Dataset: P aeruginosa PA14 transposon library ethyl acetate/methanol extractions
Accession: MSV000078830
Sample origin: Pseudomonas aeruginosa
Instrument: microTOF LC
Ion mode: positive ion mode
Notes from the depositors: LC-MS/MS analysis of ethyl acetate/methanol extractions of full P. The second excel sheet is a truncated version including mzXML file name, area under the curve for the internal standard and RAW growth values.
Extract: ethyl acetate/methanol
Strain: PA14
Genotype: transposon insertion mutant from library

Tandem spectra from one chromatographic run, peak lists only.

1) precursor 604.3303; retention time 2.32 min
136.0769 53
169.1354 59
197.1290 51
227.1057 94
233.1294 51
261.1247 100
326.1728 80
360.1918 32
441.2340 28
489.2346 55

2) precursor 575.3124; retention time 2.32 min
120.0831 28
217.1325 100
218.1402 29
226.1206 19
234.1079 17
245.1293 64
314.1361 15
331.1616 45
428.2154 89
429.2136 15

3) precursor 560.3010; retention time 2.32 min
120.0831 6
141.1046 17
169.1005 26
170.1016 4
217.1293 11
245.1160 100
246.1181 10
298.1559 5
316.1639 6
392.1857 5

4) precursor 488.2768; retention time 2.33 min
70.0645 8
120.0821 17
147.0766 9
211.1433 9
217.1340 71
244.1302 100
245.1285 41
246.1239 8
341.1834 71
342.1783 11

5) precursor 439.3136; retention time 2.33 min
70.0679 25
86.0962 19
98.0583 13
183.1481 49
211.1453 100
213.1240 57
217.1172 17
229.1548 65
230.1619 10
326.2131 40

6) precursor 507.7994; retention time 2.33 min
181.0995 19
209.0944 17
217.1216 100
246.1246 28
282.1395 22
312.1946 22
313.1910 20
314.1814 33
363.1740 17
473.2235 21

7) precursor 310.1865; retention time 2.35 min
70.0653 20
84.0829 13
120.0843 38
129.1043 12
147.1142 33
217.1349 34
226.1551 18
244.1682 100
245.1404 8
300.1687 13

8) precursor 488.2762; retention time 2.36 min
120.0823 21
147.0771 26
183.1517 10
211.1434 14
217.1351 54
218.1326 11
244.1295 90
245.1281 32
341.1853 100
342.1874 15

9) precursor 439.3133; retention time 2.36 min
70.0636 26
183.1501 90
184.1515 24
211.1461 100
212.1425 13
213.1249 32
229.1555 54
230.1547 25
324.2318 16
326.2055 63

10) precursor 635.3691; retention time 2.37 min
167.1212 8
181.0958 8
183.1516 9
211.1464 9
217.1226 30
294.1838 6
314.1738 100
315.1816 21
341.1891 8
419.2360 7

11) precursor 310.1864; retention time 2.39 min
70.0664 20
84.0820 19
104.0539 19
120.0827 26
129.1044 19
130.0885 24
147.1162 38
217.1358 29
226.1532 18
244.1684 100

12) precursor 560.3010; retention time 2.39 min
120.0847 5
141.1032 23
169.0980 32
170.1005 3
217.1318 6
245.1170 100
246.1185 11
316.1687 8
392.1844 10
393.1910 3

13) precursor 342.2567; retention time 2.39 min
70.0677 8
74.0605 6
86.0976 11
98.0593 9
130.0736 6
155.0840 6
183.1503 13
202.1020 8
229.1561 100
230.1559 25

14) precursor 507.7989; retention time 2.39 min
182.0968 23
217.1224 100
245.1214 24
266.1273 23
314.1769 47
328.1646 37
346.1425 24
363.1801 23
392.1597 26
474.2139 32

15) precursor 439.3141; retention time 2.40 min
70.0687 8
98.0615 9
110.0705 11
183.1515 69
195.1156 12
211.1458 100
229.1570 70
230.1578 10
326.2058 30
327.2104 14

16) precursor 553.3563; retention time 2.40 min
183.1517 18
211.1471 32
212.1057 31
213.1164 12
229.1561 100
230.1185 15
244.1315 11
309.1520 13
325.1866 22
440.2578 11

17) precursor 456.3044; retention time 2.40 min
197.1279 33
198.1298 35
226.1216 85
242.1535 53
243.1444 30
260.1593 57
263.1428 27
340.1922 30
357.2157 100
360.2076 29

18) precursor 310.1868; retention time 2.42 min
70.0677 31
84.0832 23
104.0546 23
120.0824 24
130.0863 16
147.1150 29
209.1287 18
217.1370 32
226.1560 29
244.1664 100

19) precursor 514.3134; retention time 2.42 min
159.0779 18
187.0741 14
197.1195 9
215.1388 7
217.1351 11
229.1555 100
230.1573 12
267.1239 7
302.1425 6
511.2812 6

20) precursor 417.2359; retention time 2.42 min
70.0680 23
116.0758 9
120.0818 16
127.0882 45
145.0512 10
155.0818 100
156.0820 9
202.1081 12
216.1252 37
217.1360 15

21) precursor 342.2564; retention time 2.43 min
70.0614 7
84.0458 4
86.0985 22
98.0501 4
140.1353 7
183.1446 9
195.1046 5
197.1305 5
229.1560 100
230.1585 12

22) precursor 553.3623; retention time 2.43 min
183.1514 25
211.1463 14
212.1057 49
229.1556 100
230.1546 10
267.1333 13
309.1467 22
325.1899 22
343.1980 15
440.2445 14

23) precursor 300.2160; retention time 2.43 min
86.0942 12
120.0566 15
145.0582 19
160.0734 13
195.1313 10
202.1087 100
203.1086 13
216.1189 40
246.1519 13
296.1630 10

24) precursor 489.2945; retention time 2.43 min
136.0765 100
183.1503 71
211.1463 80
217.1328 24
233.1283 74
234.1338 20
245.1296 46
261.1220 91
279.1411 24
376.1839 21

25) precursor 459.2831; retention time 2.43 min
70.0646 13
98.0622 10
169.1336 33
197.1329 43
216.1186 10
263.1389 73
264.1385 26
360.1912 100
361.2027 18
364.2188 21

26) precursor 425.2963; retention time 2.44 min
70.0666 19
72.0827 13
86.0974 15
169.1339 86
183.1492 100
197.1326 55
211.1444 84
212.1469 14
215.1474 25
310.2106 14

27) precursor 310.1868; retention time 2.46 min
70.0669 39
84.0819 18
104.0540 13
120.0820 35
130.0873 15
147.1136 44
217.1336 57
226.1550 15
244.1675 100
300.1736 19

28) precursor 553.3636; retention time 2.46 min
183.1525 13
211.1465 19
212.1052 37
229.1571 100
230.1590 10
267.1336 11
309.1508 25
325.1892 23
326.1798 9
440.2526 19

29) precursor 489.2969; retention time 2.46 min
70.0667 16
116.0713 16
136.0775 54
183.1494 71
211.1459 100
233.1314 91
234.1326 15
261.1258 85
279.1375 41
374.2064 14

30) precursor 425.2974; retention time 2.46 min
86.0973 18
116.0688 7
169.1356 66
183.1500 65
184.1491 8
197.1273 43
211.1448 100
212.1513 19
215.1387 9
310.2154 8
